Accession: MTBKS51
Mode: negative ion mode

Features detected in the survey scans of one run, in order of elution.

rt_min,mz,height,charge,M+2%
8.74,157.865,7.1e0,-,-
8.76,157.860,6.1e0,-,-
8.77,168.833,2.4e1,-,-
8.77,125.924,9.1e0,-,-
8.77,122.893,8.5e0,-,-
8.78,103.921,1.1e1,-,-
8.79,176.826,7.1e0,-,-
8.79,101.941,9.5e0,-,-
8.79,189.865,7.1e0,-,-
8.80,197.808,4.1e1,-,-
8.80,146.937,1.2e1,-,-
8.81,162.839,4.2e1,-,-
8.81,160.843,4.2e1,-,-
8.82,115.919,3.5e1,-,-
8.82,199.802,2.2e1,-,-
8.82,141.864,1.4e1,-,-
8.83,173.879,1.3e1,-,-
8.85,114.934,1.4e1,-,-
8.85,168.838,2.6e1,-,-
8.85,161.867,1.8e1,-,-
8.85,117.928,1.5e1,-,-
8.86,206.969,9.1e0,-,-
8.87,102.947,2.3e1,-,-
8.87,157.865,8.7e0,-,-
8.88,172.833,4.2e1,-,-
8.88,145.931,1.0e1,-,-
8.89,127.871,2.8e1,-,-
8.89,173.865,7.1e0,-,-
8.91,178.871,1.1e1,-,-
8.92,532.091,1.3e1,-,-
8.92,676.020,8.1e0,-,-
8.92,153.869,8.1e0,-,-
8.93,511.079,2.4e1,-,-
8.93,512.041,1.8e1,-,-
8.93,528.088,1.1e1,-,-
8.93,502.098,1.1e1,-,-
8.93,118.990,8.9e0,-,-
8.94,531.079,2.6e1,-,-
8.96,157.868,6.1e0,-,-
8.97,262.853,1.0e1,-,-
